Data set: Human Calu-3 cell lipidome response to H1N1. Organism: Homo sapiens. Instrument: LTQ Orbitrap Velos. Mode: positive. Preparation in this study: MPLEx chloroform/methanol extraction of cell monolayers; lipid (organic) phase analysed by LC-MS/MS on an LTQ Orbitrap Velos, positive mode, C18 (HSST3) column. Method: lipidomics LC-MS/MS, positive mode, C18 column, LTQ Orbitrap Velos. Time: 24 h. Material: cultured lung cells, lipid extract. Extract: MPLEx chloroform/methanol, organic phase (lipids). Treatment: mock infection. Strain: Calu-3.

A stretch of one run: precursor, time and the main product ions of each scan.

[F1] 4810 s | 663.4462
#MZ	rel_int [%]
439.1977	15
495.2600	100
551.3212	68
607.3831	18
663.4514	1

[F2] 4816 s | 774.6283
#MZ	rel_int [%]
183.9982	100
185.0839	2
385.2772	2
390.3840	1
447.1449	2
476.8937	1
482.4996	1
492.3957	1
505.3536	1
510.5928	3
532.5834	2
545.5518	1
550.7272	1
551.5199	1
565.6787	1
575.2205	1
596.3981	2
611.7300	1
633.6089	3
646.7379	1
651.6161	2
666.8784	1
687.6055	3
701.2507	2
708.8689	1
712.6763	2
716.8146	1
717.6304	3
730.4763	2
731.6370	21
733.9818	1
742.0377	2
746.9037	1
756.5815	2
757.8475	3
761.0193	2

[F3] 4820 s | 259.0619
#MZ	rel_int [%]
63.9330	4
71.0788	2
76.0286	4
89.9711	14
108.9913	10
110.0461	4
112.0893	5
113.9772	3
119.1046	5
121.0998	10
125.0968	3
137.9905	3
157.1173	8
163.1548	4
171.2185	3
173.0972	2
175.1675	7
177.0840	17
179.0469	5
183.2345	3
184.9986	13
188.1672	5
189.1361	2
193.2039	4
197.0129	7
199.2335	53
200.1528	8
201.2448	2
203.1137	4
215.1428	16
217.1744	25
231.2547	11
240.2706	13
241.1593	100
242.2101	36
243.1789	3

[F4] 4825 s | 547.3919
#MZ	rel_int [%]
95.0848	3
97.0998	2
99.1045	1
109.1003	3
120.9941	2
121.0632	4
123.1155	2
126.9141	1
133.0846	11
134.0875	2
135.1160	2
165.0886	2
177.1101	2
193.0104	12
207.9633	2
210.1844	1
247.2009	2
248.2061	2
249.9402	1
263.0139	7
291.2285	3
292.2315	3
299.9521	1
305.1345	100
384.4397	1
437.3775	1
449.7397	1
467.2198	2

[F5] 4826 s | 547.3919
#MZ	rel_int [%]
178.9619	1
192.9640	2
267.2108	2
289.2144	1
305.1223	100
305.9076	2
311.3293	1
323.1345	25
361.2303	2
375.2781	1
379.3110	1
407.1620	2
417.2911	3
429.2705	1
435.2140	57
449.1152	1
453.2171	1
459.3318	1
463.3363	1
473.3988	1
485.3976	1
487.2167	8
488.5496	3
489.2418	9
490.2259	1
503.4273	2
504.5916	2
511.4025	3
516.6943	1
525.0788	2
528.5535	4
529.5339	25
530.3951	48
535.9399	2
538.7452	6
539.4736	3

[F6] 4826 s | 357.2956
#MZ	rel_int [%]
90.8835	4
95.0850	6
115.0376	100
137.0654	5
138.8776	4
157.1718	4
175.0298	4
205.9660	5
209.0781	5
224.9812	5
285.0071	5
287.0035	20
290.9252	4
296.9174	11
299.3350	4
314.9218	14
332.9331	11
339.2240	8
339.2618	4
350.9469	5
357.2926	16

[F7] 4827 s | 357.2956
#MZ	rel_int [%]
115.0723	25
123.1465	2
133.0236	13
139.1098	3
143.0171	3
170.1512	3
175.0290	3
183.0026	2
191.1779	2
201.0513	2
207.1800	2
223.2427	4
225.1173	2
227.1412	14
241.0070	7
245.1123	100
245.9189	2
247.2762	3
253.2079	4
263.1169	2
265.2659	4
269.2481	9
283.2154	12
285.2437	3
293.2713	4
295.3247	3
297.0976	34
299.2014	8
300.1567	3
301.2480	7
311.0423	9
315.1743	11
329.0801	6
335.7675	3
339.2408	39
340.2858	13

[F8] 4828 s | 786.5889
#MZ	rel_int [%]
166.1568	1
183.9713	100
185.0302	4
361.4468	2
392.4389	3
488.2054	2
504.1723	2
512.3616	2
528.2290	3
534.5337	1
541.4563	2
542.3341	2
544.3461	2
558.6879	2
581.5472	3
583.3070	2
616.5023	3
645.5487	3
672.7893	2
674.8385	3
688.9675	2
697.1482	2
701.5762	3
704.5392	3
727.0001	3
727.9551	5
728.6322	4
739.8958	2
743.8602	2
744.4955	1
750.3422	2
751.4084	1
754.5100	3
767.6865	1
768.6001	23
769.7742	4

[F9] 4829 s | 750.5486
#MZ	rel_int [%]
91.0534	1
95.0842	2
119.0835	1
124.9981	2
164.0066	2
184.0708	100
185.0742	18
186.0754	7
316.8998	2
361.2690	4
364.2555	2
387.2844	7
398.9893	6
399.9914	6
400.9915	12

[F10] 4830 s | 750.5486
#MZ	rel_int [%]
184.0700	100
185.0712	16
186.0228	10
298.2836	7
361.2157	20
364.3177	65
365.7852	8
387.1625	33
390.3055	76
392.4180	15
412.3192	11
465.5201	8
535.5210	7
541.4347	8
565.6265	13
567.6080	8
587.8505	9
605.7625	13
609.7837	17
661.3918	10
665.4150	19
668.3657	9
687.3265	11
689.6379	28
690.5785	30
691.9637	48
705.9261	15
707.6543	51
709.0245	9
714.6836	8
715.4769	15
727.9816	7
731.7081	34
732.7161	40
733.4567	30
741.0425	17

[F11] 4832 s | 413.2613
#MZ	rel_int [%]
129.1314	7
171.0782	7
189.1684	2
227.1716	4
255.2993	10
269.2594	5
273.0622	2
283.1240	2
287.2032	3
301.1074	100
301.9468	2
307.2340	2
313.2903	4
315.2794	3
325.3076	4
329.4074	2
331.2944	3
337.1541	2
338.2637	3
341.2706	3
351.2546	4
353.1971	26
354.3181	4
355.1449	7
367.3452	7
369.2524	5
370.3131	6
371.2141	5
372.1228	3
374.3340	2
378.3184	3
381.3163	3
395.2914	37
396.1887	6
396.9574	3
403.4271	3

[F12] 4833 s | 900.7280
#MZ	rel_int [%]
184.0005	100
464.5081	6
492.4769	14
548.4004	4
558.7234	6
577.4597	9
579.7317	11
599.6736	14
601.5386	52
603.6013	35
618.6775	7
621.5825	15
627.4366	5
629.7378	13
687.6927	5
715.6387	6
770.1349	8
771.8267	8
782.7161	5
785.8250	4
812.7288	6
815.7002	12
827.0249	9
837.7501	7
839.6608	10
841.0048	20
841.6495	48
842.4677	13
846.5955	7
853.7311	6
856.9623	5
865.7788	18
870.4933	7
882.5756	36
883.7231	89
884.4983	11

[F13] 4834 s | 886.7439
#MZ	rel_int [%]
183.9951	100
185.0748	24
186.0497	11
351.2495	4
450.7924	4
504.4725	10
505.5836	5
589.8953	3
602.6151	4
603.6410	7
613.6973	3
618.5227	3
619.6084	4
631.6564	3
662.0891	5
699.2554	3
700.2845	4
701.7177	4
714.5629	4
717.2478	4
762.6079	4
768.7787	3
769.4644	3
801.5836	4
826.6821	28
827.8369	5
828.4374	9
840.6195	5
844.5746	7
850.4607	6
851.0697	5
852.1533	7
858.0795	5
868.4718	12
869.3799	13
881.7467	4

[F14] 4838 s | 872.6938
#MZ	rel_int [%]
184.0201	100
362.8931	4
380.1693	4
464.4488	6
490.4863	11
492.5017	11
520.4979	5
562.6719	5
573.6684	4
575.5743	10
599.6575	3
608.6746	6
623.5283	7
634.6784	5
643.6221	5
650.2734	5
652.5278	6
679.2860	4
687.8756	31
689.7422	4
701.8958	4
709.8491	4
727.7415	4
772.4568	4
784.8823	4
785.6667	4
787.7714	5
788.4073	5
812.2644	11
813.4995	24
814.6450	7
830.5338	4
837.4065	10
842.1395	4
854.6924	45
855.8295	72

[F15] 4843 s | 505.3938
#MZ	rel_int [%]
227.2162	5
279.0338	3
343.2773	6
351.2395	5
373.4496	6
381.3032	3
385.2776	4
389.2420	8
407.0389	6
411.3727	3
412.4045	3
417.4076	3
425.4106	4
428.2871	4
432.2800	6
442.1961	4
445.1494	39
446.1631	15
447.1976	18
448.2534	5
449.4190	5
459.0439	3
460.2430	3
461.1170	4
463.2543	4
467.1209	3
468.2532	3
469.3907	15
470.1890	3
474.8795	5
478.2233	3
487.3923	100
488.3528	49
489.2523	10
496.8684	26
499.1722	4

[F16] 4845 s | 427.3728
#MZ	rel_int [%]
93.0684	2
95.0846	2
95.1012	2
97.1188	2
101.0586	46
111.0428	100
123.1160	3
127.9131	2
129.0531	67
139.1104	3
147.0628	7
173.8014	2
183.0610	2
185.1154	8
203.1248	4
223.9717	2
229.2548	2
234.1096	4
269.2070	6
269.3198	2
295.1485	2
300.9523	4
308.9178	3
312.9191	7
324.3237	4
353.1878	3
367.2112	2
373.2156	2
409.2622	4

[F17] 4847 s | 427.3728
#MZ	rel_int [%]
110.9970	3
129.0356	15
141.1177	3
185.0536	3
269.1239	100
287.1297	22
295.3278	1
315.2115	6
323.2815	1
353.2931	2
366.2593	1
367.0956	7
368.0307	2
369.0756	3
384.2595	1
385.2407	1
392.2267	1
409.2943	17
410.2285	7

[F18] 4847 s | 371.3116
#MZ	rel_int [%]
95.0845	3
101.0586	47
104.9910	5
106.0848	10
109.0997	4
111.0427	90
112.8425	3
116.9666	20
121.1099	4
122.0775	3
123.1162	3
129.0530	86
133.0843	18
135.0785	4
147.0632	12
163.1462	4
168.1564	3
183.2118	3
184.8521	3
195.0334	100
205.9554	3
207.9633	4
257.9441	3
266.9987	8
268.2593	18
268.9451	6
285.0056	19
285.0546	3
285.9025	21
303.9122	5
310.9931	7
312.1955	3
329.0797	6
353.2595	4
355.0640	10
371.3134	22

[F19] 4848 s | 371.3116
#MZ	rel_int [%]
111.0167	3
129.0316	23
147.0440	22
177.1385	2
195.1097	2
241.1287	30
253.2085	1
259.1115	100
260.0126	1
265.0407	1
268.2234	3
271.2028	1
275.1684	1
283.1798	2
288.9742	2
297.2639	1
310.9148	10
312.0723	1
313.1516	4
314.2052	2
329.0904	3
353.1918	18
354.0495	8
355.0380	28
363.0169	2

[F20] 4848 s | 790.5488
#MZ	rel_int [%]
124.9991	2
128.1054	4
133.0845	4
146.9792	2
184.0708	100
185.0743	11
186.0753	4
215.7849	1
320.2428	1
452.4968	1
503.3121	1
542.4197	1
603.5953	1
607.4855	1
649.5063	4
731.4868	2
747.2463	1
754.4603	1

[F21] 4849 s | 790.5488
#MZ	rel_int [%]
181.1773	7
184.1574	31
257.2588	7
309.2885	13
383.4305	6
404.2144	8
449.3603	9
463.5059	5
467.4325	6
505.4978	6
506.3144	5
534.4457	7
542.0000	8
546.5472	6
591.4288	62
605.6606	47
608.7091	10
641.8295	12
649.6636	79
660.4708	11
663.6638	23
671.2518	20
728.5326	7
729.5966	6
730.4799	12
731.6470	100
744.5280	8
747.4911	44
748.1890	30
749.6187	7
756.3529	5
761.2479	5
762.3804	12
772.0212	8
772.7100	13
773.7664	18

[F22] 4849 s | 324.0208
#MZ	rel_int [%]
222.9738	28
264.0002	42
264.9839	100
282.9942	1

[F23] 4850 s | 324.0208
#MZ	rel_int [%]
95.0819	1
137.0744	4
153.0735	2
179.1653	1
208.2128	1
212.1762	2
214.0797	1
238.0267	2
239.1030	2
239.9869	1
242.1511	1
263.9146	100
265.0659	46
266.1003	7
268.1726	5
278.1791	3
280.0497	2
282.1856	3
288.0962	1
289.2585	2
292.2665	2
295.2568	2
306.2687	14
307.1188	10

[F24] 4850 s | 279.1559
#MZ	rel_int [%]
93.0690	12
95.0844	39
107.0843	15
109.0999	27
111.0785	10
116.9670	9
119.0842	12
121.0996	29
123.0788	22
123.0904	11
123.1154	21
133.1001	13
135.0781	12
135.1151	20
137.0942	12
137.1315	13
149.0216	100
149.1310	9
159.1140	10
161.1295	11
182.9889	15
201.0434	47
203.1023	10
205.9711	19
206.9719	27
207.9725	35
208.9827	9
218.9053	23
219.0510	41
222.9730	13
223.9753	10
224.9765	10
236.9986	24
243.2091	11
261.1582	26
261.2151	16

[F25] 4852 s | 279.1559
#MZ	rel_int [%]
105.0990	8
125.1008	5
149.0623	27
165.2007	16
166.1055	2
167.0894	34
183.1499	14
194.1513	9
197.0417	5
200.1748	4
205.1240	43
207.1007	4
215.1414	10
219.0678	30
221.2450	15
223.2293	5
234.1643	3
235.2673	7
236.0668	10
237.0178	11
238.0105	11
243.2560	21
251.1954	12
261.2913	100
262.0490	16
263.9690	4

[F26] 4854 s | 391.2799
#MZ	rel_int [%]
71.0811	7
113.0786	27
148.9949	87
166.9897	17
260.9980	22
279.1239	100
331.2336	1
333.0740	1
349.1618	1
373.2662	6
374.2213	2

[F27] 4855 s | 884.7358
#MZ	rel_int [%]
183.9910	100
185.0466	3
504.5665	3
508.4477	2
592.5443	1
599.5236	3
600.8670	2
601.5644	5
602.4673	2
616.6609	2
627.5623	2
628.5282	2
701.7098	1
723.3389	1
797.6317	1
798.7968	1
824.6158	7
825.6703	2
826.5353	1
866.8402	5
867.7773	5

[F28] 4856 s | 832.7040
#MZ	rel_int [%]
183.9881	100
184.9992	7
186.0807	3
279.3181	1
355.0942	3
383.3313	1
562.9930	2
574.7273	1
575.4517	2
577.0836	2
589.0343	1
592.6732	1
594.6268	2
649.6172	3
687.7498	1
699.1340	1
702.3977	2
745.5100	4
773.5859	2
814.3066	8
815.3231	5
816.0707	2

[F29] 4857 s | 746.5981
#MZ	rel_int [%]
184.0018	100
185.0789	3
482.4403	1
547.4587	8
605.5963	29
618.5043	1
623.7010	1
686.4354	1
688.0104	1
701.3152	1
703.5366	5
704.6332	1
716.9526	1
727.7467	2
728.7332	5
729.5410	5

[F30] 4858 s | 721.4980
#MZ	rel_int [%]
184.0301	100
185.1790	19
325.2283	5
369.2334	2
379.2018	2
407.2959	3
423.3045	2
431.0983	3
458.1582	3
465.4911	3
533.3797	9
537.7308	5
580.6093	4
590.7186	2
594.5293	4
600.4498	2
603.6070	3
621.7441	2
636.4377	6
645.7090	3
647.5607	3
660.8304	6
661.6156	8
662.6267	4
663.6034	7
672.6042	3
677.3301	7
684.9977	6
687.3063	2
689.4047	3
691.1934	4
702.9563	13
703.5909	30
704.4479	13
711.9208	2
713.3136	4

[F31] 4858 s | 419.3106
#MZ	rel_int [%]
94.8716	4
95.0841	5
109.0998	9
117.0681	8
121.0992	5
123.0786	7
123.1152	8
135.0788	23
135.1163	5
144.1442	5
149.0215	100
160.9420	4
167.0305	6
167.1528	4
172.9084	5
174.8511	4
192.0320	5
205.0751	3
222.9719	8
244.2449	4
265.2512	5
265.9899	5
275.9713	7
318.9664	8
343.0071	4
359.0342	4
360.8348	22
361.1667	5
381.8045	4
401.2480	7

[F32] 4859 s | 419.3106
#MZ	rel_int [%]
127.1053	55
135.1165	1
149.0720	15
161.1126	1
167.0755	2
195.1030	1
209.0963	1
249.2769	1
261.2001	2
275.1230	100
289.3204	3
293.1484	38
297.3654	1
307.2290	1
309.1312	2
312.8532	1
317.7689	2
327.0120	2
347.3359	2
359.1342	13
360.2418	5
361.2467	8
362.3029	2
363.3119	3
375.2239	3
376.2449	1
377.3594	5
378.3516	3
383.4492	5
384.2695	1
387.4413	4
389.8607	2
401.3752	32
402.2449	14
403.0504	1
410.9503	3

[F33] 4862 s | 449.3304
#MZ	rel_int [%]
141.1862	7
142.0868	5
199.0458	4
205.0219	5
227.1028	5
237.1317	3
289.1220	8
290.1674	25
291.1412	14
303.2745	5
309.0932	5
323.3746	8
349.1046	4
351.2666	7
361.2970	5
365.0921	3
372.1185	4
376.1675	4
377.2078	6
387.2870	6
389.1577	45
390.0349	6
391.1593	48
392.1136	4
393.0737	6
403.4015	6
406.2433	6
408.2558	3
413.3152	16
414.4293	4
417.3491	5
419.4310	5
421.3807	4
431.3194	100
432.1248	16
433.0490	10

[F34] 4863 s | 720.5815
#MZ	rel_int [%]
183.9458	100
464.3842	1
476.8059	1
482.2328	2
547.4601	1
576.6681	3
579.4763	6
588.8425	2
593.4238	2
594.5757	2
595.4171	2
605.5169	2
625.6622	1
633.0359	1
634.7872	1
643.4110	1
658.6255	3
660.1296	3
661.0382	2
662.2153	3
664.9868	2
674.4263	2
676.3000	1
685.3850	2
686.4323	2
692.4930	2
702.5957	14
703.5828	5
706.6415	1
720.5853	12

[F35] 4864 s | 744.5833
#MZ	rel_int [%]
183.9859	55
406.2186	2
432.4607	1
442.3586	1
462.1796	1
479.3731	2
482.4261	1
490.5694	1
492.9923	1
504.4332	4
538.7078	1
603.5750	100
646.6530	1
656.6962	2
666.6469	1
684.5009	6
685.6099	8
701.9589	2
708.4722	2
709.4307	3
712.5406	2
716.7766	1
725.9080	4
726.5665	7
727.4525	6
728.3771	2
735.5341	1

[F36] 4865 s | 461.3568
#MZ	rel_int [%]
95.0844	5
97.0998	4
109.0998	8
123.0785	4
123.1156	6
135.0761	3
135.1147	4
137.9985	18
141.9425	3
149.0216	42
160.1476	3
161.9989	9
163.1435	3
179.0250	12
195.1022	3
205.9690	7
206.9703	4
207.9679	5
222.9740	100
223.9751	33
224.9758	22
306.1284	3
320.0605	3
335.3009	3
339.7264	3
394.6501	3
401.8506	3
403.2223	4
457.2305	4

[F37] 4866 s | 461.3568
#MZ	rel_int [%]
85.0574	5
141.1574	21
155.1099	18
178.9535	7
196.0470	6
212.9347	7
239.2682	8
289.1251	50
297.1758	6
303.2045	16
307.1046	29
316.3668	6
321.2054	15
325.2405	5
356.9263	7
361.4082	5
364.6516	5
385.0732	6
385.7318	6
399.3214	6
401.1555	80
402.1771	13
403.2383	100
404.2483	7
415.3311	14
416.3467	5
417.3200	22
419.1066	12
419.9716	5
425.3161	8
429.2231	14
440.8184	5
443.3239	93
444.3517	53
445.6744	11
459.1540	12

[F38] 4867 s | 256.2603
#MZ	rel_int [%]
96.0200	2
97.0811	1
125.1121	1
138.1156	2
153.1136	3
154.2026	5
154.9985	2
165.1213	3
167.0841	2
168.9442	3
170.1516	2
171.1466	2
176.0990	2
178.1123	3
179.0352	6
181.2219	4
186.2290	3
187.1213	2
195.1381	7
196.1790	28
197.0964	9
198.1164	18
199.0587	5
200.1086	5
211.2101	4
213.1522	7
214.1304	7
220.1313	23
222.1815	4
224.1252	8
226.1156	3
227.1336	3
228.2844	15
238.1917	100
239.1111	51
240.1964	4

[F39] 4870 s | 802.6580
#MZ	rel_int [%]
184.0266	100
184.9882	2
379.3710	2
482.8549	2
510.3783	1
529.4369	3
546.3833	3
564.5312	2
607.6407	2
613.8737	3
617.5740	3
619.6840	1
661.7489	4
668.6803	1
684.6823	3
688.7626	2
704.4006	1
714.8606	3
716.2764	2
718.6591	2
726.5261	1
728.9009	1
739.0841	3
742.4918	9
743.6858	4
744.6638	3
745.3738	2
758.4896	2
759.6442	8
767.4590	1
768.1635	2
772.3383	2
780.3058	2
784.5676	7
785.4513	4
794.2845	1

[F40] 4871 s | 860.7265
#MZ	rel_int [%]
184.0165	100
185.0910	17
186.0773	7
291.2354	2
397.3756	2
474.2483	2
504.2227	4
538.5685	2
539.5402	2
550.4469	3
578.5195	4
587.7827	2
589.6172	4
604.3593	4
668.7819	2
674.7227	2
675.7690	3
677.5076	2
686.3876	2
714.6462	2
759.5643	2
773.5985	8
782.5975	2
800.0608	3
800.6980	12
801.9702	11
803.4601	2
817.2478	2
818.4531	2
821.6432	3
822.3333	3
826.5398	2
842.2037	6
842.9948	8
843.7563	15
852.1483	3
